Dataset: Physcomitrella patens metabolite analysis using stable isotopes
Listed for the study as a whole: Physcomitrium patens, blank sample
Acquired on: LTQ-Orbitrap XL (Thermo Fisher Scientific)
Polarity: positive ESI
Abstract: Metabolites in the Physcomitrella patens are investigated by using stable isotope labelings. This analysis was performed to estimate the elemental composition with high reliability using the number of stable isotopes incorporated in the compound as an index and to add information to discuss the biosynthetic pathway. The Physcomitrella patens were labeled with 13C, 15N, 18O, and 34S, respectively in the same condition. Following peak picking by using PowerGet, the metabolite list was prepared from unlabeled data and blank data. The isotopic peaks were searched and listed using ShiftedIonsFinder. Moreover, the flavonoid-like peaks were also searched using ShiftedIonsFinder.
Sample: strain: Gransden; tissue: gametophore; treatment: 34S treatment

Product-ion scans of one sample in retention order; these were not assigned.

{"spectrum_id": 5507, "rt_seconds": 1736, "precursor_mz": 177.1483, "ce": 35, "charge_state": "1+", "peaks": [[95.0024, 8], [107.0652, 14], [120.9324, 24], [131.1045, 42], [133.0931, 23], [133.9758, 8], [135.0435, 47], [149.1269, 100], [159.0905, 76], [160.1866, 10]]}

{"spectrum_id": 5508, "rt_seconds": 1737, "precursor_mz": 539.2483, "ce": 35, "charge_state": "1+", "peaks": [[189.1575, 35], [197.1165, 59], [207.1677, 100], [273.1487, 41], [291.2219, 36], [445.1299, 8], [455.2369, 74], [481.2369, 10], [495.3204, 7], [521.1624, 16]]}

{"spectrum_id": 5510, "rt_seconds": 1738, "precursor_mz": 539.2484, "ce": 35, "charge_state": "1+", "peaks": [[179.1886, 9], [189.1980, 29], [197.1046, 68], [207.1901, 100], [208.2495, 10], [273.1922, 46], [291.0577, 43], [455.2065, 64], [456.2267, 13], [521.2459, 12]]}

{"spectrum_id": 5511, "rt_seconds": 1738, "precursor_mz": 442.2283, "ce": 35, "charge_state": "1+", "peaks": [[176.9111, 71], [248.9733, 65], [275.3282, 12], [276.0209, 14], [316.7925, 18], [350.3480, 27], [351.1133, 100], [368.7068, 80], [423.6802, 17], [424.4048, 67]]}

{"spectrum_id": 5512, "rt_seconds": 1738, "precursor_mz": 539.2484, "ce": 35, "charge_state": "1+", "peaks": [[189.1485, 29], [197.1249, 72], [198.1261, 40], [207.1645, 82], [208.1076, 79], [273.1239, 27], [274.2721, 48], [292.2535, 43], [455.1226, 29], [456.2174, 100]]}

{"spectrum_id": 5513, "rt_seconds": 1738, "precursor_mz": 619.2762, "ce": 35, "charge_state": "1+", "peaks": [[428.1887, 4], [438.2067, 5], [456.2225, 17], [464.2364, 4], [470.2445, 4], [482.3055, 6], [573.2489, 7], [591.2034, 30], [600.3412, 10], [601.2311, 100]]}

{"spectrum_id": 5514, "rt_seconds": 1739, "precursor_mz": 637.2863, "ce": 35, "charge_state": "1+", "peaks": [[474.2881, 3], [482.1509, 10], [500.1626, 5], [591.2667, 4], [605.1868, 10], [619.1909, 100]]}

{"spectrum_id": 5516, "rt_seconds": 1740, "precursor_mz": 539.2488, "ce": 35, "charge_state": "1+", "peaks": [[179.1005, 12], [189.1170, 42], [197.1130, 69], [207.1702, 100], [208.2345, 10], [273.1865, 45], [291.0766, 40], [455.1807, 71], [456.3774, 14], [521.1091, 15]]}

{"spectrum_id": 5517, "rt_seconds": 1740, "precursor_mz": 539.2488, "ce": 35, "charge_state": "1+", "peaks": [[189.1653, 32], [190.1645, 30], [197.0990, 69], [198.1927, 42], [207.1149, 88], [208.1403, 76], [274.2654, 53], [292.2448, 37], [455.3963, 32], [456.2374, 100]]}

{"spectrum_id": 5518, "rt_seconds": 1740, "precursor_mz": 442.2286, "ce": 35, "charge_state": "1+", "peaks": [[176.9217, 49], [246.9651, 15], [248.9182, 59], [275.1398, 12], [275.9596, 24], [317.1519, 14], [350.4126, 20], [351.0668, 100], [368.9479, 69], [424.4389, 74]]}

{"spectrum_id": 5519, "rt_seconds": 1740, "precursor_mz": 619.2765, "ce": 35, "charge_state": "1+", "peaks": [[398.3067, 3], [428.2756, 3], [438.2354, 4], [456.1678, 16], [464.2898, 5], [470.1406, 3], [482.0956, 5], [573.2717, 7], [591.1149, 29], [601.1763, 100]]}

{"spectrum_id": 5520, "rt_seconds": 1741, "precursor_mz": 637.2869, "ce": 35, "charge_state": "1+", "peaks": [[456.3160, 1], [474.2216, 4], [482.2041, 11], [500.2376, 5], [587.1766, 2], [591.2529, 6], [605.1989, 10], [618.6052, 10], [619.2621, 100]]}

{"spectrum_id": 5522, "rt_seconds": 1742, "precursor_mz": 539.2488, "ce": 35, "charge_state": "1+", "peaks": [[179.0486, 8], [189.1295, 35], [197.1138, 64], [207.1762, 100], [208.1979, 11], [273.1499, 44], [291.0982, 42], [455.1949, 69], [456.2657, 15], [521.2498, 11]]}

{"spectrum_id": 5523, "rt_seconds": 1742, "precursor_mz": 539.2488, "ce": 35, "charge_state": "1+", "peaks": [[189.1884, 28], [190.1040, 32], [197.1056, 61], [198.0930, 34], [207.1238, 81], [208.1795, 70], [273.2292, 25], [274.1526, 45], [292.1220, 41], [456.2344, 100]]}

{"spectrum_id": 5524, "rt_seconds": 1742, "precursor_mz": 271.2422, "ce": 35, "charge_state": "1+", "peaks": [[109.0533, 45], [135.1500, 23], [149.1091, 23], [161.1185, 48], [163.2081, 25], [175.1086, 80], [187.1691, 26], [189.1473, 25], [201.1360, 62], [215.1554, 100]]}

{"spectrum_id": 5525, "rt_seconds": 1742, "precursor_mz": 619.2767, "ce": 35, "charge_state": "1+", "peaks": [[398.2336, 3], [428.3134, 3], [438.2060, 5], [456.1539, 17], [464.2747, 4], [470.3046, 3], [482.1118, 6], [573.3418, 9], [591.2254, 30], [601.1796, 100]]}

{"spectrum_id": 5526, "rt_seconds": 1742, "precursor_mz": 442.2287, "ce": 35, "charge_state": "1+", "peaks": [[247.0315, 21], [248.9080, 71], [275.2019, 14], [276.0048, 24], [316.8437, 29], [350.3071, 26], [351.0103, 100], [368.7700, 73], [423.4668, 22], [424.4573, 88]]}

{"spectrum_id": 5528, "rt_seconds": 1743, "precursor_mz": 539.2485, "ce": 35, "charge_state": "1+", "peaks": [[179.1432, 10], [189.1578, 36], [197.0806, 67], [207.1144, 100], [208.2265, 13], [273.1870, 43], [291.1251, 42], [455.2181, 73], [456.3129, 14], [521.1258, 15]]}

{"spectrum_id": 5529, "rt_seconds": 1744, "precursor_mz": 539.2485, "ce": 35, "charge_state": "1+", "peaks": [[189.1420, 38], [197.1098, 71], [198.1786, 44], [207.2142, 93], [208.2143, 76], [273.2474, 34], [274.2845, 43], [292.2036, 37], [455.3994, 36], [456.1826, 100]]}

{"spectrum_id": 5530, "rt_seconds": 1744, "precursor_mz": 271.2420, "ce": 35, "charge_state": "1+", "peaks": [[109.0688, 42], [121.0784, 22], [135.1538, 22], [149.1255, 28], [161.2120, 41], [175.1943, 68], [187.1729, 25], [201.1502, 54], [215.1871, 100], [229.2524, 34]]}

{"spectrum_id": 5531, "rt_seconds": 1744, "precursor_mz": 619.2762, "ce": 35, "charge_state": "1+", "peaks": [[398.2806, 3], [428.3611, 4], [438.2333, 6], [456.1827, 18], [464.2081, 4], [470.1748, 4], [482.1185, 6], [573.2864, 9], [591.1332, 32], [601.1923, 100]]}

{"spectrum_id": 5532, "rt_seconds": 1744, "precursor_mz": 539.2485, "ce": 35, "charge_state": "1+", "peaks": [[189.1328, 29], [197.1180, 57], [198.1503, 35], [207.1556, 89], [208.1885, 63], [209.2534, 40], [273.1965, 37], [274.2385, 30], [457.2881, 100], [523.3013, 32]]}

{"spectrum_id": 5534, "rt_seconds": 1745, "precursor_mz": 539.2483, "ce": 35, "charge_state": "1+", "peaks": [[179.1635, 9], [189.1371, 31], [197.1295, 69], [207.1705, 100], [273.1544, 44], [291.1901, 44], [455.2056, 75], [456.3411, 15], [481.0726, 10], [521.0582, 15]]}

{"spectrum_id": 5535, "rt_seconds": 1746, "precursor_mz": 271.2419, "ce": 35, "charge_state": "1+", "peaks": [[95.1201, 22], [121.1479, 20], [135.1005, 25], [147.0859, 20], [161.1126, 47], [175.1367, 72], [187.2019, 28], [201.1443, 59], [215.1537, 100], [229.2012, 41]]}

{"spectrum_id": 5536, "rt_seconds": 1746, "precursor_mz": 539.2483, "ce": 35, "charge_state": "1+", "peaks": [[189.1551, 34], [190.2160, 36], [197.1523, 71], [198.1265, 41], [207.1598, 100], [208.2037, 77], [274.2825, 55], [292.2431, 42], [455.4164, 35], [456.3671, 97]]}

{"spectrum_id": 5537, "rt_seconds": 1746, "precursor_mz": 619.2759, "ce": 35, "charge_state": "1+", "peaks": [[398.2728, 3], [428.3175, 4], [438.2276, 6], [456.1954, 20], [464.1221, 4], [470.1626, 4], [482.0869, 6], [573.2632, 8], [591.1670, 32], [601.1599, 100]]}

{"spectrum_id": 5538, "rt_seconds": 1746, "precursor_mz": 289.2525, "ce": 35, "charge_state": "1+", "peaks": [[95.0519, 4], [109.0262, 3], [153.0320, 2], [161.1431, 3], [163.1902, 2], [171.2079, 1], [175.0993, 8], [201.2168, 2], [245.2962, 1], [271.2138, 100]]}

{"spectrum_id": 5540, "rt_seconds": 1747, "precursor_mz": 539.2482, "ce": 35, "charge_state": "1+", "peaks": [[189.1683, 37], [197.0697, 68], [207.1453, 100], [208.2218, 12], [273.1353, 42], [291.1282, 40], [455.2140, 71], [456.2542, 14], [481.2630, 7], [521.0660, 18]]}

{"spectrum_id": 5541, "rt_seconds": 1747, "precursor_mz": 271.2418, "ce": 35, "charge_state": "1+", "peaks": [[109.1193, 41], [121.0887, 20], [147.1681, 24], [161.1246, 46], [163.2136, 23], [175.1608, 67], [187.1124, 28], [189.2452, 23], [215.1629, 100], [243.0849, 23]]}

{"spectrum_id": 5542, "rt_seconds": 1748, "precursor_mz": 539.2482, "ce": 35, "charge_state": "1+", "peaks": [[189.1384, 36], [197.1244, 77], [198.1585, 46], [207.1074, 100], [208.1952, 78], [273.1683, 34], [274.2662, 50], [292.1667, 34], [455.4774, 35], [456.3454, 95]]}

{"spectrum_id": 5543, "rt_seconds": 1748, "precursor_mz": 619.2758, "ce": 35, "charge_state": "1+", "peaks": [[398.2751, 3], [428.2753, 4], [438.1722, 6], [456.2662, 19], [464.1858, 4], [470.1100, 4], [482.3195, 6], [573.2551, 8], [591.1467, 35], [601.1750, 100]]}

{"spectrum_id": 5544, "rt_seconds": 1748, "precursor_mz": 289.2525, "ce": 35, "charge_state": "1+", "peaks": [[109.1209, 3], [153.0942, 2], [161.1661, 2], [163.1269, 2], [175.1761, 9], [201.2592, 2], [215.1992, 2], [229.2426, 2], [245.1431, 2], [271.2349, 100]]}

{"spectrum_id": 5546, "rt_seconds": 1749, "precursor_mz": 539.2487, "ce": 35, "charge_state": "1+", "peaks": [[189.1356, 40], [197.1144, 69], [207.1816, 100], [208.1402, 10], [273.1495, 46], [291.1571, 42], [455.2354, 73], [456.2635, 14], [481.2076, 10], [521.1185, 14]]}

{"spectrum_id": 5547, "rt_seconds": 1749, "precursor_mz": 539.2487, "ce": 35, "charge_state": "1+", "peaks": [[189.1219, 34], [190.2150, 32], [197.0542, 74], [198.1464, 51], [207.1689, 96], [208.1860, 85], [274.2011, 59], [292.1620, 42], [455.3987, 32], [456.2211, 100]]}

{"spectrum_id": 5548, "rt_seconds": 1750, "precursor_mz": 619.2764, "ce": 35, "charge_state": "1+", "peaks": [[398.2249, 3], [428.1696, 5], [438.2551, 7], [456.2301, 19], [464.2258, 5], [470.2369, 5], [482.2353, 6], [573.4056, 9], [591.1932, 38], [601.2222, 100]]}

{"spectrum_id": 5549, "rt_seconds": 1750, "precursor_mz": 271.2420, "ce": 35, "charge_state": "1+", "peaks": [[109.1316, 40], [135.1598, 24], [149.1188, 23], [161.1509, 47], [163.1443, 24], [175.1530, 69], [189.2263, 25], [201.2532, 60], [215.1568, 100], [229.2399, 44]]}

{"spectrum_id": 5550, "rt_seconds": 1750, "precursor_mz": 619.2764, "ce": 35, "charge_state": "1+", "peaks": [[429.2735, 3], [439.2920, 5], [456.2535, 9], [457.2039, 19], [465.2630, 4], [471.1870, 4], [483.0932, 6], [574.2230, 11], [592.1041, 44], [602.1494, 100]]}

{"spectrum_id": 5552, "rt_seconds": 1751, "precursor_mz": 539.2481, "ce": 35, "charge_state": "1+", "peaks": [[179.2255, 10], [189.1375, 37], [197.0742, 70], [207.1467, 100], [208.2406, 10], [273.1797, 42], [291.1131, 42], [455.2061, 71], [456.1977, 16], [521.2162, 12]]}

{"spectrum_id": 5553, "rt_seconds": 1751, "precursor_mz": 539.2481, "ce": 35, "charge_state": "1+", "peaks": [[190.1727, 36], [197.1262, 79], [198.1310, 47], [207.1405, 90], [208.1367, 92], [274.2776, 56], [292.2008, 44], [455.3602, 41], [456.1918, 100], [522.2115, 36]]}

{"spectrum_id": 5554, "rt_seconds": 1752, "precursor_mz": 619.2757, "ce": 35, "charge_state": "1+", "peaks": [[398.1940, 3], [428.2964, 4], [438.2546, 7], [456.2387, 20], [464.1340, 5], [470.2028, 5], [482.2324, 6], [573.2839, 9], [591.1892, 38], [601.2454, 100]]}

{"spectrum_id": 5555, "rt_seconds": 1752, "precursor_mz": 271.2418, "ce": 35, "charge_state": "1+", "peaks": [[95.0647, 22], [149.1519, 24], [161.1940, 43], [163.2066, 21], [175.1604, 72], [187.1796, 26], [189.1098, 21], [215.1903, 100], [229.1284, 46], [243.1149, 21]]}

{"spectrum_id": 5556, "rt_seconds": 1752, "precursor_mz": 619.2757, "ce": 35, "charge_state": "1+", "peaks": [[439.2679, 8], [456.4095, 16], [457.3229, 19], [471.1774, 5], [483.3237, 7], [574.2881, 11], [591.3492, 10], [592.2089, 51], [601.6155, 23], [602.2589, 100]]}

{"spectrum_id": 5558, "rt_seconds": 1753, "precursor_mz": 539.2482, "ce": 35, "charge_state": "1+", "peaks": [[179.1986, 10], [189.1402, 37], [197.1252, 72], [207.1913, 100], [208.2674, 12], [273.2053, 51], [291.1079, 40], [455.2427, 79], [456.3081, 13], [521.1823, 15]]}

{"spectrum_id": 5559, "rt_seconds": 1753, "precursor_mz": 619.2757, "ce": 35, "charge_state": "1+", "peaks": [[398.2185, 3], [428.1746, 5], [438.1740, 6], [456.2426, 22], [464.2208, 5], [470.2551, 4], [482.1666, 7], [573.1754, 9], [591.2846, 39], [601.2198, 100]]}

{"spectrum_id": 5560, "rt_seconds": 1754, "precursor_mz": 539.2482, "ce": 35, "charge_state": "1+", "peaks": [[189.1452, 34], [190.1746, 30], [197.0936, 71], [198.1272, 40], [207.2100, 82], [208.2044, 73], [274.2922, 49], [292.1695, 37], [456.3384, 100], [522.1919, 26]]}

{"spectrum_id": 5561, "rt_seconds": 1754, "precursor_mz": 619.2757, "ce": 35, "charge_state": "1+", "peaks": [[439.2924, 7], [456.2242, 12], [457.2078, 21], [465.2130, 5], [483.2490, 7], [574.2676, 14], [591.2941, 7], [592.2341, 57], [601.5477, 17], [602.2649, 100]]}

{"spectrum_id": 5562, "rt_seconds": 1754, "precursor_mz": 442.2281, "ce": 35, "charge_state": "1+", "peaks": [[176.9095, 45], [247.1119, 12], [249.0058, 27], [275.1046, 9], [276.0262, 10], [350.3651, 9], [351.0211, 34], [368.8076, 78], [423.3983, 22], [424.4286, 100]]}

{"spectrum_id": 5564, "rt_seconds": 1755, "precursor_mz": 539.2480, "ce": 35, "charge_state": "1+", "peaks": [[179.1590, 11], [189.1969, 37], [197.1107, 75], [207.1459, 100], [208.1634, 13], [273.2007, 49], [291.0921, 41], [455.1919, 71], [456.1932, 17], [521.1532, 15]]}

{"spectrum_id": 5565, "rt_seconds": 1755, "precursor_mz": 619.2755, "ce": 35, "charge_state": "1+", "peaks": [[398.2300, 4], [428.3517, 4], [438.2288, 8], [456.2166, 21], [464.2999, 5], [470.0777, 5], [482.1672, 7], [573.2544, 10], [591.2033, 40], [601.1703, 100]]}

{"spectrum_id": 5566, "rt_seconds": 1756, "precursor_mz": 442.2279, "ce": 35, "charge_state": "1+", "peaks": [[176.9994, 49], [247.0500, 12], [248.8798, 29], [275.8580, 15], [316.8243, 11], [350.8533, 53], [368.7365, 100], [423.4845, 37], [424.0910, 41], [424.7269, 68]]}

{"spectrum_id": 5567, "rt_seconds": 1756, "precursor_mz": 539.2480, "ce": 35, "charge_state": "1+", "peaks": [[189.1100, 35], [190.1631, 29], [197.1172, 65], [198.1501, 40], [207.1295, 91], [208.1919, 85], [274.1560, 49], [292.1644, 42], [456.2650, 100], [522.2018, 35]]}

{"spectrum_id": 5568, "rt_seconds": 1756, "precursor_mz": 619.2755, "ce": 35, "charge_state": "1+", "peaks": [[439.2762, 6], [456.2383, 9], [457.2693, 18], [465.3510, 4], [471.2189, 4], [483.1411, 5], [574.3210, 10], [591.4229, 8], [592.2286, 42], [602.1711, 100]]}

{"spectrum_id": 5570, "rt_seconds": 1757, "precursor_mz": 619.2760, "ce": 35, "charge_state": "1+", "peaks": [[428.2229, 5], [438.2303, 6], [456.1119, 18], [457.2507, 5], [482.2023, 5], [573.1979, 7], [591.2305, 36], [592.2173, 10], [601.1529, 100], [602.2804, 22]]}

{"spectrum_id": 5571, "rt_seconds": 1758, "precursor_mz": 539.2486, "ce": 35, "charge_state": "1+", "peaks": [[179.1071, 9], [189.1456, 39], [197.1087, 75], [207.1575, 100], [231.0284, 7], [273.1378, 51], [291.1729, 39], [455.2699, 84], [481.1743, 9], [521.2268, 20]]}

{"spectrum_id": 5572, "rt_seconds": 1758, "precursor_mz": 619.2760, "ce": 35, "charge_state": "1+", "peaks": [[429.2879, 4], [439.2799, 6], [456.3998, 12], [457.3253, 16], [465.2379, 5], [483.1912, 6], [574.4244, 10], [592.0744, 53], [601.2640, 6], [602.2115, 100]]}

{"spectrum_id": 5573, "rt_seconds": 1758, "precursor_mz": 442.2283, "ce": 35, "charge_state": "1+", "peaks": [[176.2043, 11], [176.9796, 35], [249.0272, 29], [275.9573, 11], [350.8141, 33], [354.0828, 10], [368.3445, 35], [368.9887, 42], [423.4299, 32], [424.4097, 100]]}

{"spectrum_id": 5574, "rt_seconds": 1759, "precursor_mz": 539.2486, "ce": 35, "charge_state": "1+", "peaks": [[189.0791, 39], [197.1501, 58], [198.1087, 40], [207.1783, 92], [208.2430, 77], [273.2779, 36], [274.2513, 58], [292.2000, 50], [456.2896, 100], [522.1888, 59]]}

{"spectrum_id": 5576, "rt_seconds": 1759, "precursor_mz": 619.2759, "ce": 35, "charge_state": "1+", "peaks": [[398.2484, 3], [438.2067, 6], [456.1486, 20], [470.1317, 4], [482.2496, 4], [573.2305, 8], [591.1899, 33], [592.2696, 8], [601.1822, 100], [602.3256, 20]]}

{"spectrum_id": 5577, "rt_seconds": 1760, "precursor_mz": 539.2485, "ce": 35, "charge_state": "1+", "peaks": [[179.1638, 9], [189.1190, 36], [197.1459, 68], [207.1276, 100], [273.2073, 42], [291.2074, 39], [455.1911, 68], [481.1320, 11], [495.2693, 6], [521.1548, 19]]}

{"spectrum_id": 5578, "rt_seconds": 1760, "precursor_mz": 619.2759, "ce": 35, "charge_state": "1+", "peaks": [[439.2095, 6], [456.2181, 11], [457.2150, 23], [471.1780, 5], [483.2411, 5], [574.2469, 10], [591.5709, 14], [592.2546, 40], [601.2468, 8], [602.2119, 100]]}

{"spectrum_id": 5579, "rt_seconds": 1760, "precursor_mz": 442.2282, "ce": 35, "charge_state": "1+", "peaks": [[176.9407, 31], [246.9848, 12], [249.0930, 33], [275.9612, 14], [350.1386, 11], [350.8895, 57], [368.8980, 76], [422.9355, 12], [424.3028, 100], [424.9738, 19]]}

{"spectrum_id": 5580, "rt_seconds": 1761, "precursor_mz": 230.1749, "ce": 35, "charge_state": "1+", "peaks": [[186.1185, 1], [212.1339, 100]]}

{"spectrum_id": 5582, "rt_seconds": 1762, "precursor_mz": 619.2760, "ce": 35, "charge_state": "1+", "peaks": [[438.2068, 5], [456.1902, 17], [457.1927, 4], [470.2157, 5], [482.1893, 5], [573.3122, 8], [591.1579, 31], [592.2589, 9], [601.2429, 100], [602.2467, 21]]}

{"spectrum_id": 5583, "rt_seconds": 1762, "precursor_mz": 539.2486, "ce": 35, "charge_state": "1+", "peaks": [[179.1582, 12], [189.1404, 41], [197.1684, 64], [207.1649, 100], [273.1907, 55], [291.1521, 50], [455.2606, 51], [481.3091, 5], [503.1779, 6], [521.2566, 15]]}

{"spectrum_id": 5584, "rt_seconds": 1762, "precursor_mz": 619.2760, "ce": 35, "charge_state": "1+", "peaks": [[439.1949, 6], [456.2428, 10], [457.2328, 21], [465.3046, 5], [483.1927, 7], [574.2981, 13], [591.3159, 10], [592.2900, 49], [601.3262, 12], [602.2326, 100]]}

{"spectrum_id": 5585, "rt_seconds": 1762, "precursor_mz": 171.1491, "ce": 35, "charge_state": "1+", "peaks": [[72.0089, 16], [73.0119, 8], [88.9999, 100], [90.0166, 67], [126.0842, 4], [131.0521, 1], [144.0134, 2], [154.1225, 4], [155.1541, 8]]}

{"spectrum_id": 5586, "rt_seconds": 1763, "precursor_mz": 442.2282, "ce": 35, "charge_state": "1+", "peaks": [[230.9193, 20], [249.1172, 35], [276.0240, 17], [295.2602, 14], [316.7500, 14], [333.1408, 13], [350.9222, 77], [368.8571, 56], [424.2102, 100], [424.9633, 16]]}

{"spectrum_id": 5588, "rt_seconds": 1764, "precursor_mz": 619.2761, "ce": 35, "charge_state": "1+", "peaks": [[438.1801, 7], [456.1160, 21], [470.2151, 5], [480.2078, 7], [482.1787, 5], [573.2989, 8], [591.1212, 33], [592.2020, 11], [601.1821, 100], [602.2441, 21]]}

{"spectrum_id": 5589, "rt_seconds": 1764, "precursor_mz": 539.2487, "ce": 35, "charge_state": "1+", "peaks": [[179.0650, 11], [189.1376, 40], [197.1182, 51], [207.1457, 100], [231.1059, 5], [273.1972, 60], [291.1250, 54], [455.2938, 41], [520.4548, 5], [521.1993, 10]]}

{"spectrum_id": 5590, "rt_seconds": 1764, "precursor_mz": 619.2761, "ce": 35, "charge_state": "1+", "peaks": [[429.2950, 5], [439.3049, 6], [456.2940, 10], [457.2449, 19], [471.1938, 5], [483.2515, 6], [574.1959, 12], [591.5994, 10], [592.2497, 40], [602.1664, 100]]}

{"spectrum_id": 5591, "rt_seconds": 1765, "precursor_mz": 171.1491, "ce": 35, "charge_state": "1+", "peaks": [[71.9774, 18], [73.0131, 8], [88.9931, 100], [90.0268, 66], [144.1198, 2], [154.0453, 1], [155.0496, 6]]}

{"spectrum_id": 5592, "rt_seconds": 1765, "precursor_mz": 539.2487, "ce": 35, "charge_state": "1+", "peaks": [[189.1739, 31], [190.2127, 27], [197.0889, 52], [198.1187, 33], [207.1511, 100], [208.1206, 74], [274.2591, 60], [291.1509, 29], [292.1994, 53], [456.2482, 50]]}

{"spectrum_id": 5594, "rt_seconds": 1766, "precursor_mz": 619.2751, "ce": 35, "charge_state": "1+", "peaks": [[438.1485, 6], [456.2405, 16], [480.1418, 19], [482.1697, 7], [573.2006, 8], [591.1867, 32], [592.1694, 10], [599.2927, 7], [601.2244, 100], [602.2364, 18]]}

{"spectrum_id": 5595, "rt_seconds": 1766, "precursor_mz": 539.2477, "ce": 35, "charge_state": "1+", "peaks": [[179.1259, 13], [189.1208, 39], [197.1584, 53], [207.1637, 100], [255.2827, 6], [273.1277, 59], [291.1613, 61], [455.2001, 36], [520.6015, 6], [521.2919, 8]]}

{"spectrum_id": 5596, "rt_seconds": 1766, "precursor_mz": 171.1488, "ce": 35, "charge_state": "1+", "peaks": [[72.0340, 15], [73.0364, 7], [89.0150, 100], [89.9626, 65], [126.0202, 2], [130.9068, 1], [154.1224, 1], [155.0232, 4]]}

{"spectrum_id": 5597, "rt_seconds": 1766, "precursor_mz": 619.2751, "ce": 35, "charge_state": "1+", "peaks": [[439.2431, 6], [456.2322, 9], [457.2180, 20], [471.1644, 5], [483.2061, 9], [574.2051, 11], [591.2333, 5], [592.1806, 53], [601.6602, 16], [602.2784, 100]]}

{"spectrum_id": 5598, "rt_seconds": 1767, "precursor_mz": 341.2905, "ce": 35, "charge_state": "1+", "peaks": [[171.1079, 100], [241.1717, 1], [267.2035, 1], [295.0621, 1], [305.3205, 1], [323.2626, 12]]}

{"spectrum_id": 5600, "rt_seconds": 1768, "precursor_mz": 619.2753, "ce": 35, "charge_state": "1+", "peaks": [[438.1787, 7], [456.2460, 18], [480.1738, 36], [481.2300, 11], [482.1597, 8], [591.2070, 32], [592.2287, 10], [599.1830, 11], [601.1601, 100], [602.2375, 20]]}

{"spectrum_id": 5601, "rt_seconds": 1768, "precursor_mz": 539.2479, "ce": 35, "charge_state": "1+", "peaks": [[179.2295, 14], [189.2227, 40], [197.1650, 52], [207.2339, 100], [255.2874, 7], [273.1865, 59], [291.2153, 56], [455.1814, 34], [520.6868, 5], [521.3487, 7]]}

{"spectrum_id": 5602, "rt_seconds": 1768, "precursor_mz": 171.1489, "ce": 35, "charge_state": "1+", "peaks": [[71.9604, 14], [73.0070, 7], [89.0114, 100], [90.0391, 59], [126.0240, 2], [143.9967, 2], [154.1618, 4], [155.1802, 5]]}

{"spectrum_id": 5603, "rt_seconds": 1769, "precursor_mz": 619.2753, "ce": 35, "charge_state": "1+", "peaks": [[429.2102, 4], [439.2684, 7], [456.3340, 13], [457.1859, 18], [483.1978, 8], [574.2845, 13], [591.3237, 7], [592.2046, 48], [601.5184, 13], [602.2501, 100]]}

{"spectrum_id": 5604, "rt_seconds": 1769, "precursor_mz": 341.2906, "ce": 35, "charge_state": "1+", "peaks": [[171.1043, 100], [241.1066, 1], [281.1169, 2], [285.2913, 1], [295.2255, 2], [297.1597, 1], [305.1285, 2], [321.2578, 2], [323.2439, 17], [332.0077, 1]]}

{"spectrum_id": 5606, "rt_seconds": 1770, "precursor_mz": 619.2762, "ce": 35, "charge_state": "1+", "peaks": [[456.1290, 24], [480.1763, 45], [481.2812, 15], [482.1635, 7], [573.2955, 11], [591.1436, 35], [592.2950, 14], [599.2914, 14], [601.1188, 100], [602.2093, 26]]}

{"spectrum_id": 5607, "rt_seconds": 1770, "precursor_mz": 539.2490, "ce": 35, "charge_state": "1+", "peaks": [[179.1634, 12], [189.2376, 42], [197.0992, 63], [207.1139, 100], [231.1414, 7], [255.2102, 5], [273.1459, 66], [291.1164, 56], [455.2858, 42], [521.2206, 15]]}

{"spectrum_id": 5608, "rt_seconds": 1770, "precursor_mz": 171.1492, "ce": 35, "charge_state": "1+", "peaks": [[72.0467, 16], [72.9821, 8], [88.9987, 100], [90.0453, 61], [126.1002, 3], [130.1241, 1], [130.9240, 2], [144.1599, 2], [154.0802, 3], [155.1350, 7]]}

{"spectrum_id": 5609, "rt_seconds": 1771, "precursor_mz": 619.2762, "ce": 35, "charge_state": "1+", "peaks": [[439.2264, 6], [456.2366, 8], [457.1575, 18], [465.2823, 4], [471.1768, 4], [483.2732, 6], [574.2393, 11], [591.4532, 8], [592.2491, 41], [602.1325, 100]]}

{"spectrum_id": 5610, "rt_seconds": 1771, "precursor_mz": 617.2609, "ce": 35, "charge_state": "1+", "peaks": [[261.1775, 2], [331.1652, 10], [398.2765, 2], [454.2567, 1], [462.1429, 7], [468.2106, 16], [480.1498, 100], [589.1649, 4], [598.3462, 8], [599.2040, 35]]}

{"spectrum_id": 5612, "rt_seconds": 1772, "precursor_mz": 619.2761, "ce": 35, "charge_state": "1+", "peaks": [[456.2770, 17], [480.1445, 31], [481.1725, 9], [482.1737, 8], [573.2192, 9], [591.1266, 34], [592.2063, 12], [599.2421, 13], [601.1533, 100], [602.2522, 23]]}

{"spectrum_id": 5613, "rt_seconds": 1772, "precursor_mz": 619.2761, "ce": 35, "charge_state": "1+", "peaks": [[429.3259, 4], [439.2394, 5], [456.2378, 8], [457.2461, 18], [471.2390, 4], [483.1310, 6], [574.3060, 9], [591.4946, 7], [592.2256, 42], [602.1507, 100]]}

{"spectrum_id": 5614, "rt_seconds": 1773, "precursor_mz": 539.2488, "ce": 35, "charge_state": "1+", "peaks": [[179.2015, 11], [189.2338, 42], [197.1852, 66], [207.1081, 100], [215.1499, 7], [231.1842, 7], [273.1240, 66], [291.1361, 63], [455.2784, 47], [521.0154, 30]]}

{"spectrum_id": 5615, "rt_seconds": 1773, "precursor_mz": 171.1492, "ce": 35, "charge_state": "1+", "peaks": [[72.0123, 17], [73.0631, 9], [89.0396, 100], [90.1134, 60], [126.0901, 7], [131.0212, 3], [144.0965, 6], [154.0149, 9], [155.0772, 17], [157.0805, 2]]}

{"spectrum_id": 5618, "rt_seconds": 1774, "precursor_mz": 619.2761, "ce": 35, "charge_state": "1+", "peaks": [[456.1364, 28], [480.1494, 34], [481.2303, 10], [573.2527, 10], [591.1346, 49], [592.2441, 15], [599.2123, 23], [600.6879, 34], [601.3313, 100], [602.3309, 33]]}

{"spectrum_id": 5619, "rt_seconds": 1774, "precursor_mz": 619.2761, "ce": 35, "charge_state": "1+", "peaks": [[439.2657, 7], [456.1837, 11], [457.2927, 20], [465.2001, 5], [483.2245, 6], [574.4074, 10], [591.2593, 7], [592.2010, 47], [601.5954, 17], [602.3094, 100]]}

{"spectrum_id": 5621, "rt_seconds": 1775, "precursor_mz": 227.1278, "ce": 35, "peaks": [[169.1177, 23], [185.1252, 2], [195.1116, 100], [199.1517, 1], [209.1277, 7], [211.0977, 2]]}

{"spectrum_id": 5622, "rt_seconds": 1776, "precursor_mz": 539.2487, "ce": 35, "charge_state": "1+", "peaks": [[179.1870, 16], [189.2159, 47], [197.1232, 80], [207.1572, 100], [231.1575, 7], [255.1758, 6], [273.2087, 60], [291.1965, 59], [455.3517, 61], [521.2710, 22]]}

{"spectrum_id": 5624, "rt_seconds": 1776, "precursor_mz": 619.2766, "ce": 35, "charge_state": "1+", "peaks": [[456.1402, 25], [480.1957, 25], [481.2282, 9], [573.2215, 11], [591.1871, 44], [592.2392, 13], [599.2652, 28], [600.3569, 19], [601.2880, 100], [602.2580, 26]]}

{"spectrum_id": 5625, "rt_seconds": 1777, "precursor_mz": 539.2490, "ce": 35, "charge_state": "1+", "peaks": [[179.1357, 15], [189.1635, 39], [197.2109, 84], [207.1752, 100], [255.1840, 7], [273.1903, 63], [291.1877, 54], [455.3077, 55], [495.2280, 8], [521.3005, 16]]}

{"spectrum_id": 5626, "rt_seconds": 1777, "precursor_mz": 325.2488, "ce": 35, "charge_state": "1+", "peaks": [[114.1015, 7], [178.1327, 2], [255.2331, 13], [262.2382, 4], [272.2538, 27], [273.3137, 25], [290.2499, 100], [291.3276, 8], [307.2182, 22], [308.1960, 36]]}

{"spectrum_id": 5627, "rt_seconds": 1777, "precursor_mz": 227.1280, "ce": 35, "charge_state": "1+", "peaks": [[169.1255, 24], [185.1284, 3], [195.0732, 100], [209.0808, 7], [211.0457, 1]]}

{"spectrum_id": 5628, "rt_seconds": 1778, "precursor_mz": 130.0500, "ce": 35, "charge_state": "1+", "peaks": [[84.0020, 100], [86.0526, 1], [102.0275, 3], [112.0903, 2], [113.1542, 1]]}

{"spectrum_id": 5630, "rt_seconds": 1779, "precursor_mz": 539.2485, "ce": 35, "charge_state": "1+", "peaks": [[179.1705, 17], [189.1442, 37], [197.0978, 100], [207.2047, 98], [273.1918, 61], [274.2616, 13], [291.1602, 68], [455.2259, 61], [456.1974, 12], [521.3652, 12]]}

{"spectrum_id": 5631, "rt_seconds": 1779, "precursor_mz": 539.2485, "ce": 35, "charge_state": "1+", "peaks": [[197.1426, 19], [198.1461, 14], [207.2197, 19], [208.2310, 15], [275.3046, 100], [293.1703, 24], [456.1929, 11], [457.1301, 17], [497.1824, 42], [523.2943, 24]]}

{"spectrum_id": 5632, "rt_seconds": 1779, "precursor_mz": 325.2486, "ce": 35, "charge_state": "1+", "peaks": [[237.1450, 2], [255.2923, 13], [262.2852, 5], [272.3213, 33], [273.2493, 21], [280.2240, 1], [290.2004, 100], [291.2397, 10], [307.2278, 21], [308.2222, 35]]}

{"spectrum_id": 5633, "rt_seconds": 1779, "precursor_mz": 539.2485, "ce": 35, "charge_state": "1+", "peaks": [[189.1647, 35], [197.1216, 89], [198.1225, 56], [207.1499, 100], [208.2509, 86], [273.1635, 47], [274.2020, 76], [291.1412, 34], [292.1937, 60], [456.3176, 89]]}

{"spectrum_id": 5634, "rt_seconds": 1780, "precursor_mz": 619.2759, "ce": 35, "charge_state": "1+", "peaks": [[398.2380, 4], [428.1769, 3], [438.2053, 8], [456.2827, 21], [464.2353, 4], [470.3572, 4], [482.2460, 7], [573.2147, 9], [591.2148, 41], [601.1353, 100]]}

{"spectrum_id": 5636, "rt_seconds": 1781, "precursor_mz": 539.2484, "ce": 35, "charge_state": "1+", "peaks": [[179.1243, 12], [189.1660, 34], [197.0890, 100], [207.1460, 88], [208.1822, 12], [273.1633, 57], [291.1244, 64], [455.1927, 62], [456.2421, 11], [521.2943, 14]]}

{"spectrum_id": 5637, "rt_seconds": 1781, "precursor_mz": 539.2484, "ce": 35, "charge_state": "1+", "peaks": [[189.1457, 40], [197.1671, 100], [198.2287, 67], [207.1774, 97], [208.1743, 96], [273.2066, 48], [274.2689, 93], [292.1887, 63], [455.4196, 41], [456.2545, 97]]}

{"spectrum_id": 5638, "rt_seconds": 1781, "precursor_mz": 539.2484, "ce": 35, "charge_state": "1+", "peaks": [[197.1144, 21], [198.1255, 11], [207.1847, 20], [208.2534, 13], [275.2709, 100], [293.3239, 23], [456.3919, 13], [457.2568, 19], [497.2659, 31], [523.2689, 21]]}

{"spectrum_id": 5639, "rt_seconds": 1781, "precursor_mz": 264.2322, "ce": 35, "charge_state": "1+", "peaks": [[219.1894, 100]]}

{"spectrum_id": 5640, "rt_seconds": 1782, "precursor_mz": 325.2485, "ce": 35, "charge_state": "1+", "peaks": [[114.1086, 14], [175.1601, 1], [255.3023, 12], [262.2747, 5], [272.2328, 31], [273.2158, 23], [290.2051, 100], [291.2514, 9], [307.2007, 25], [308.2130, 33]]}

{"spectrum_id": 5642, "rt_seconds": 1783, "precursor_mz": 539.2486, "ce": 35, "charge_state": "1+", "peaks": [[179.1276, 14], [189.1462, 43], [197.1490, 100], [207.1439, 99], [208.2462, 10], [273.1952, 69], [291.1210, 61], [455.1889, 61], [456.2602, 12], [521.1179, 20]]}

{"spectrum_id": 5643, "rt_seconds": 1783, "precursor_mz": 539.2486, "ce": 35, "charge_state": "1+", "peaks": [[189.1260, 40], [197.1511, 94], [198.2238, 51], [207.1629, 88], [208.2091, 81], [273.1910, 43], [274.3077, 70], [292.2491, 60], [456.2641, 100], [522.1357, 34]]}

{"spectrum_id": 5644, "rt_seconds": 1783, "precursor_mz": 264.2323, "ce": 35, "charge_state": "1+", "peaks": [[219.2038, 100]]}

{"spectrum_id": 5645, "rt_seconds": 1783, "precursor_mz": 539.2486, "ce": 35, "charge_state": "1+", "peaks": [[197.1277, 25], [198.1405, 15], [207.1589, 20], [208.2510, 15], [274.2913, 16], [275.3234, 100], [293.3052, 24], [457.2305, 21], [497.3516, 32], [523.3043, 25]]}

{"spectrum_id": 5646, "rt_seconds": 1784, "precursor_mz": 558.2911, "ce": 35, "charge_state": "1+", "peaks": [[275.1542, 2], [293.1572, 15], [438.1843, 2], [505.1204, 1], [522.9109, 2], [539.0247, 1], [541.1176, 100]]}

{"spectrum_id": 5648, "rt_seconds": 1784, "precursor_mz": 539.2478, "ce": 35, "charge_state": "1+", "peaks": [[179.1574, 12], [189.1566, 29], [197.1193, 100], [207.1406, 83], [273.1521, 59], [274.2164, 11], [291.1382, 56], [455.1962, 57], [456.3192, 13], [521.2374, 16]]}

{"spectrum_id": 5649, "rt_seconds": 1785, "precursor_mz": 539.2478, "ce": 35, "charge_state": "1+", "peaks": [[189.1690, 39], [190.1568, 40], [197.0868, 99], [198.1421, 73], [207.1239, 99], [208.1955, 89], [273.1443, 45], [274.1893, 83], [292.2501, 56], [456.2819, 100]]}

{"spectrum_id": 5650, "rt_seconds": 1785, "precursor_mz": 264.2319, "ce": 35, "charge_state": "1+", "peaks": [[219.2452, 100], [234.2018, 1]]}
